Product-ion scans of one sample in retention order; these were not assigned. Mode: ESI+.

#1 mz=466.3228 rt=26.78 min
155.0082  4, 294.3115  100, 312.3216  41, 392.2870  12, 448.3120  20, 466.3217  21

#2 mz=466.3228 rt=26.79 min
312.2882  31, 448.3011  100, 449.3516  12

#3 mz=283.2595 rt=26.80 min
143.1115  5, 153.0317  4, 183.1320  4, 185.1403  11, 199.1814  11, 213.1718  10, 247.2082  29, 248.1141  16, 265.2016  100, 266.2475  15

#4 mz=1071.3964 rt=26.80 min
287.1016  13, 304.9353  13, 347.0782  15, 433.1130  82, 479.0726  38, 511.0980  100, 529.1082  8, 1005.8467  4

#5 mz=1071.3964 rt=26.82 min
314.9962  4, 347.1688  5, 433.1224  41, 478.9916  9, 511.1273  89, 567.1901  88, 927.3469  5, 959.3195  52, 983.3292  10, 991.7258  4, 1011.9855  5, 1015.3970  100, 1016.5406  6, 1039.5292  5, 1053.8813  7

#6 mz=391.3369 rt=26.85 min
93.0534  10, 97.0999  7, 101.0585  11, 115.0736  12, 119.0688  9, 131.0685  35, 133.0841  16, 149.0211  100, 149.0787  34, 167.0315  8, 167.0891  15

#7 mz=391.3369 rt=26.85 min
115.0591  7, 131.0390  28, 133.0390  13, 149.0314  89, 167.0536  64, 225.2400  7, 261.2238  8, 279.1234  31, 281.2721  31, 299.3171  65, 317.2974  17, 343.3189  12, 355.3341  14, 373.3006  100

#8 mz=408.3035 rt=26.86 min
221.2512  76, 222.1287  22, 237.1992  14, 249.2065  19, 250.1624  100, 266.2330  52, 267.2621  17, 277.3043  14, 279.2560  14, 295.2671  12, 334.3585  13, 348.2868  55, 349.1772  25, 362.4105  47, 390.4164  99, 391.3659  18, 405.3473  12, 406.4353  28

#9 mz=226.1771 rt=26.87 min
173.0831  31, 191.1119  34, 208.1404  100, 209.1225  68

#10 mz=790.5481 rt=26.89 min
184.0476  9, 477.2142  6, 506.1732  5, 508.0631  5, 552.8473  6, 591.5704  9, 605.5769  100, 656.5022  4, 703.4047  4, 731.4763  32, 732.2930  8, 733.5388  4, 734.2357  4, 746.1863  4, 754.6576  7, 760.0665  4, 772.6096  7, 773.6954  20

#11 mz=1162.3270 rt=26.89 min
395.8599  4, 438.0103  6, 524.0415  14, 570.0026  19, 600.0317  6, 601.0311  6, 602.0288  100

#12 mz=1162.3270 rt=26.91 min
523.9999  6, 570.1429  5, 601.9609  82, 656.1846  6, 657.4841  13, 658.1255  100, 1079.2924  16, 1135.4412  6

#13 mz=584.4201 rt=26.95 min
104.1056  100, 184.0705  23, 229.1401  4, 311.2898  9, 584.4199  36

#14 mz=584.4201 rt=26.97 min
199.1609  18, 213.0535  18, 219.1549  24, 220.1366  19, 227.0533  19, 229.0751  33, 283.2495  31, 297.2963  16, 311.2776  96, 371.2462  29, 499.3232  11, 524.2495  16, 525.4269  15, 526.8145  27, 566.3959  47, 567.4131  100, 575.7557  11, 576.4528  12

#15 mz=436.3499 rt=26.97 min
98.9828  1, 124.9982  15, 184.0707  15, 436.3487  100

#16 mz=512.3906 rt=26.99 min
104.1056  100, 105.1088  35, 106.1092  4, 184.0704  14, 185.0742  5, 186.0750  4, 512.3895  58

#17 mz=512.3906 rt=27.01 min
105.1312  16, 106.0889  8, 327.2668  21, 407.2523  10, 425.3350  9, 434.0966  14, 435.1696  14, 449.3510  7, 451.2189  40, 452.2736  25, 453.2708  7, 454.3214  19, 455.1407  8, 468.4210  7, 480.2637  9, 494.3343  100, 495.3721  99, 503.9657  8

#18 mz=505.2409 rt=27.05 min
179.0829  9, 271.1753  11, 379.3257  23, 393.2379  10, 409.3179  27, 417.2629  19, 427.3499  11, 444.3548  8, 447.2705  6, 449.2594  23, 460.2278  17, 461.1820  5, 462.3905  11, 469.3852  6, 473.3059  100, 487.2819  41, 488.3235  19, 489.0645  38

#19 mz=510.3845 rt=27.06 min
104.1057  100, 184.0705  16, 449.2340  5, 510.3837  41

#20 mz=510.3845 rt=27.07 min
104.0756  27, 167.9026  9, 184.0374  5, 449.2371  100, 492.3446  11, 493.5215  10

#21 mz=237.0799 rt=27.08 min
116.9664  80, 134.9767  10, 195.0331  100, 237.0800  7

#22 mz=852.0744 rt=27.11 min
667.3119  9, 764.5592  7, 765.6051  5, 791.1724  6, 793.4974  6, 833.7428  9, 835.0059  100

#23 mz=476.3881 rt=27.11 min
133.0842  20, 223.9744  20, 224.9755  43, 309.2743  100

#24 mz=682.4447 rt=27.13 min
117.0894  10, 133.0839  60, 134.0874  7, 165.0285  24, 177.1093  12, 184.0707  5, 241.0582  10, 297.1212  13, 353.1826  100, 525.2104  27, 581.2717  74, 637.3307  66

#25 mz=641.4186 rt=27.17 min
203.1326  5, 219.0913  100, 268.8709  5, 581.2628  6, 583.3110  5, 585.3461  11, 623.3115  10, 624.4255  11

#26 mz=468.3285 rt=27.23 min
294.3115  56, 295.3148  34, 296.3181  100, 312.3215  17, 313.3247  14, 314.3282  40, 394.2924  13, 450.3183  20, 468.3292  18

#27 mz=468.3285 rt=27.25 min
313.3366  7, 314.3271  14, 425.3143  5, 449.3612  11, 450.3366  100

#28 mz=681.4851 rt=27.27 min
97.1001  6, 102.0660  7, 113.0583  4, 117.0893  14, 131.0684  8, 133.0841  100, 171.0781  5, 177.1095  29, 184.0708  11, 221.1336  5

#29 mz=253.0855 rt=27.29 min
95.0846  15, 108.9251  100, 109.0996  15, 116.9665  73, 121.1000  7, 123.1148  6, 126.9354  14, 132.9612  20, 150.9532  20, 150.9711  7, 168.9815  96, 192.9999  12, 195.0331  47, 196.1659  10, 207.2082  6, 229.9205  57, 235.2001  6, 239.9157  12

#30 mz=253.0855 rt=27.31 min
123.0672  6, 127.0503  4, 151.1202  6, 175.0506  7, 193.0515  39, 194.9612  100, 197.1266  8, 207.1167  14, 209.1313  5, 211.0625  51, 217.2350  23, 225.1424  4, 235.1182  100

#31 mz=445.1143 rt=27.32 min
120.9644  11, 149.0426  42, 150.0415  10, 163.1787  5, 167.0526  11, 176.9896  86, 177.9906  6, 200.0461  6, 271.0940  5, 312.2948  6, 316.8599  5, 325.9818  5, 341.0130  23, 342.0132  64, 359.0248  31, 360.0235  100, 405.7889  10, 413.2604  5

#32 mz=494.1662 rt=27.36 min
185.0655  7, 283.1674  9, 308.2914  11, 339.3236  19, 363.3244  8, 406.3999  12, 407.2662  7, 409.2717  13, 430.8640  9, 434.0159  19, 435.4090  10, 445.1845  14, 448.3509  10, 459.2787  11, 475.4065  82, 476.3913  100, 477.4525  32, 485.8180  23

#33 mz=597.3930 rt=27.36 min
184.0705  12, 219.1710  100, 451.2483  5, 512.2975  30

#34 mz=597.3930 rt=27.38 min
184.0515  5, 219.0957  100, 512.3234  18, 524.3455  8, 579.2864  22, 580.3676  19

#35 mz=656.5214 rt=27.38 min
97.1000  7, 111.1152  5, 117.0893  11, 133.0841  100, 177.1095  36, 221.1360  4, 313.3055  6, 510.2858  7

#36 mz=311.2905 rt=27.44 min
135.1669  7, 137.0523  6, 165.1262  7, 172.1845  6, 178.9847  6, 191.1716  6, 205.1389  8, 207.1564  6, 233.1064  27, 251.0776  20, 253.2672  8, 255.2028  8, 265.2440  14, 267.1295  6, 275.2102  23, 279.2396  10, 293.2274  100, 294.2694  9

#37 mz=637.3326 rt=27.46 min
165.0288  13, 241.0589  7, 297.1209  12, 353.1828  100, 525.1561  4, 525.2137  23, 581.2758  90, 637.3333  90

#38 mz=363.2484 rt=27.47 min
149.0212  100, 157.0988  17, 159.1147  10, 322.8475  9

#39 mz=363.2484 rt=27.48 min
148.9310  19, 247.0222  100, 265.0966  10, 345.2307  6

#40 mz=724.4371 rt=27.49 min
123.1136  5, 133.0841  7, 146.9794  10, 152.1044  6, 184.0702  45, 185.0731  6, 185.1139  18, 199.1300  14, 204.0039  9, 252.1876  5, 256.2386  5, 311.2903  26, 350.8079  5, 353.1825  22, 385.0378  5, 466.2879  5, 581.2716  39, 637.3312  100

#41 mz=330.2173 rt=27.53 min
95.0844  10, 98.9830  10, 109.0999  6, 265.9377  6, 270.2386  16, 282.3112  19, 294.3110  15, 304.9399  7, 312.3215  100

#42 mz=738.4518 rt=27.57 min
283.2616  6, 521.4568  8, 548.2817  34, 637.3961  100, 638.3925  17, 639.4518  31, 640.5405  12, 653.2512  18, 654.2297  10, 675.2996  7, 678.3866  6, 679.5459  17, 680.4760  28, 703.3861  6, 719.7372  11, 720.3805  29, 721.3855  13, 729.5306  7

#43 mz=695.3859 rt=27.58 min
184.0706  23, 199.1308  4, 353.1829  16, 581.2704  35, 637.3315  100, 695.3822  14

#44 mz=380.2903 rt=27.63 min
212.1039  2, 268.1660  16, 324.2280  12, 380.2895  100

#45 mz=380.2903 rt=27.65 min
212.1320  5, 268.1251  100, 324.1747  66, 362.1197  5

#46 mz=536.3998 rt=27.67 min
104.1056  100, 124.9980  4, 149.0427  12, 184.0705  21, 281.0470  15, 299.0573  17, 344.9710  5, 415.0303  8, 475.2486  5, 479.0558  13, 495.0872  19, 536.3987  30

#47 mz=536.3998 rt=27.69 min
280.9929  29, 401.3346  5, 475.2586  17, 476.2627  13, 477.2979  14, 495.1462  79, 496.1404  13, 503.1018  37, 504.1596  7, 518.5271  18, 519.1428  100, 520.1574  16, 536.4028  15

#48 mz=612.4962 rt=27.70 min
97.0999  9, 111.1151  5, 117.0893  10, 133.0840  100, 177.1095  28, 221.0812  5, 283.2589  6, 285.0055  4, 355.0648  11, 356.0672  7, 357.0627  15

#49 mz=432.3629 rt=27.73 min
98.9829  80, 161.0339  10, 162.0374  4, 179.0441  5, 208.9501  17, 210.9468  19, 311.2899  100, 312.2936  10, 313.2965  19

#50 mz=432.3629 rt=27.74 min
210.9471  5, 311.2345  100, 312.3141  12, 313.3301  23, 319.0038  8, 320.0052  5, 320.8760  36, 321.9753  11, 322.8580  26, 376.2521  6, 414.3612  5, 415.3327  24

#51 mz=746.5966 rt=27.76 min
184.0472  100, 547.3945  7, 605.6298  9, 661.4160  8, 703.5758  5, 711.5602  5, 728.3807  9, 729.6083  18

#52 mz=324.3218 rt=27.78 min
101.0722  10, 172.1123  15, 212.9623  14, 225.1205  21, 239.0451  15, 253.2138  19, 260.1560  11, 264.0110  94, 264.9935  19, 266.0529  23, 267.3051  14, 278.2249  18, 283.9456  12, 288.3030  12, 289.2484  18, 296.2754  45, 306.1822  86, 307.0795  100

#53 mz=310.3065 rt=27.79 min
228.2287  42, 310.3050  100

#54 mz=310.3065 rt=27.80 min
83.0777  5, 151.0368  5, 155.0550  5, 161.9101  8, 222.0960  5, 228.2381  100, 236.1651  8, 239.2772  5, 248.0358  5, 250.2467  15, 252.1073  8, 253.2886  10, 254.2792  5, 266.0854  6, 268.2063  11, 274.2103  14, 292.2050  69, 293.2410  23

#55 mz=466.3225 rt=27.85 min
155.0083  4, 294.3118  100, 312.3219  41, 392.2872  12, 448.3123  19, 466.3221  20

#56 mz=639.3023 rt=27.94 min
337.0451  7, 338.1246  8, 339.1320  8, 354.2701  5, 393.0508  20, 394.1443  13, 395.2167  17, 470.1651  5, 471.2605  7, 526.2433  9, 527.3120  12, 582.4014  41, 583.3117  100, 595.2343  5, 621.4229  12, 622.3773  4, 630.4871  30

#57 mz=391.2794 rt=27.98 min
71.1057  5, 113.0145  28, 148.9478  76, 166.9519  14, 250.9807  7, 261.0151  27, 279.0736  100, 373.1240  10

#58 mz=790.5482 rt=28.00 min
184.0159  13, 386.7614  6, 507.3778  6, 526.4534  6, 530.6333  10, 591.5184  19, 602.5548  7, 605.6532  100, 613.0828  5, 649.6272  6, 705.4070  8, 730.4198  12, 731.6968  27, 732.9041  8, 734.5420  10, 758.6073  6, 772.4086  13, 773.7606  10

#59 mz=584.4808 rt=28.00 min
199.1299  84, 311.2900  100, 584.4793  23

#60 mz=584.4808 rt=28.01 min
199.0933  32, 311.2967  100, 312.3204  11

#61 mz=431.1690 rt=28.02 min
98.9829  84, 147.1148  5, 161.0339  55, 179.0442  24, 208.9501  19, 210.9469  10, 225.0040  11, 243.0148  7, 311.2900  100, 312.2936  49, 375.1071  7, 431.1685  47

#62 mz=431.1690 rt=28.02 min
161.0168  11, 208.9066  6, 224.9732  9, 311.2850  100, 312.3024  49, 318.9191  40, 320.9015  81, 375.0972  20

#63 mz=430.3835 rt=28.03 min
98.9830  14, 311.2902  100, 430.3834  18

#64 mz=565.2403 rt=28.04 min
147.1149  4, 159.0782  7, 193.0383  4, 215.1397  16, 223.0485  29, 239.0432  5, 241.0592  4, 271.2017  18, 279.1105  19, 297.1204  3, 321.0243  4, 335.1725  9, 377.0862  12, 397.0539  6, 433.1476  3, 453.1162  17, 509.1776  16, 565.2391  100

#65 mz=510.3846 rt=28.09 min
104.1057  100, 124.9981  4, 184.0706  23, 510.3837  33

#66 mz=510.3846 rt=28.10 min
104.1250  56, 167.9740  11, 184.0894  8, 324.3463  7, 382.8747  11, 425.3979  9, 436.3127  12, 447.4338  9, 449.2021  100, 450.0857  14, 451.2193  21, 452.0421  19, 453.0535  9, 454.2604  15, 465.4896  15, 467.2684  18, 492.3795  65, 493.4475  96

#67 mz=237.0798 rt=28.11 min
116.9665  78, 134.9767  11, 195.0332  100, 237.0802  7

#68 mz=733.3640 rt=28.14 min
183.9751  100, 185.0641  8, 514.9631  6, 519.4764  6, 547.3778  6, 548.5068  10, 604.2583  20, 635.5642  7, 637.1456  6, 656.8650  8, 660.4667  7, 673.2046  9, 675.4645  11, 697.6334  6, 698.4498  10, 714.7957  16, 715.6437  36, 716.4669  36

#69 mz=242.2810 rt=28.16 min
101.0384  6, 102.0562  7, 145.0670  8, 167.1123  6, 168.1750  5, 181.9009  16, 184.1139  11, 189.1938  4, 194.0973  11, 196.0833  10, 197.1776  13, 198.0509  4, 200.2045  9, 206.2631  19, 207.1028  29, 208.1107  10, 224.1310  64, 225.1086  100

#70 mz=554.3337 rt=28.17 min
91.0530  12, 104.1056  8, 117.0682  40, 129.0680  7, 184.0704  68, 185.0741  22, 186.0747  10, 199.1297  87, 207.1135  22, 311.2898  100

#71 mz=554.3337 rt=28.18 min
129.0788  5, 184.0186  19, 185.0891  7, 186.0686  4, 199.0951  30, 207.0645  100, 221.0811  21, 235.1656  5, 311.2831  75, 325.1390  12, 441.3371  8, 468.9670  6, 519.2680  44, 535.8761  4, 536.5038  18, 537.3862  33

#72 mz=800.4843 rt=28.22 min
184.1550  47, 207.9990  16, 236.1517  21, 455.2077  16, 516.5526  17, 593.5549  22, 615.3553  15, 638.5396  27, 659.8101  38, 660.8119  17, 715.3252  33, 738.5791  33, 740.0211  33, 741.4666  41, 744.3151  21, 768.5452  14, 778.1486  18, 782.4327  100

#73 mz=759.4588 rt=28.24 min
183.9373  7, 217.1312  9, 219.1014  22, 468.2097  31, 524.2663  100, 574.1522  4, 630.2050  77, 686.1578  24, 741.3589  5, 742.3639  15

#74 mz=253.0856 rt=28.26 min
95.0843  13, 108.9251  60, 109.0998  12, 116.9665  47, 123.1153  8, 126.9353  6, 132.9611  24, 137.1299  5, 150.9537  16, 168.9815  85, 192.9998  15, 195.0332  47, 196.1671  7, 211.0249  6, 211.9102  8, 229.9201  100, 235.2003  6, 239.9158  25

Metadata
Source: Homo sapiens
MS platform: LTQ Orbitrap Velos
Sample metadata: strain: Calu-3; method: lipidomics LC-MS/MS, positive mode, C18 column, LTQ Orbitrap Velos; time: 24 h; extract: MPLEx chloroform/methanol, organic phase (lipids); material: cultured lung cells, lipid extract; treatment: pandemic H1N1 influenza virus (Cal04)
Project: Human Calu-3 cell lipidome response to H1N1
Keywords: omics, lipidomics, H7N9
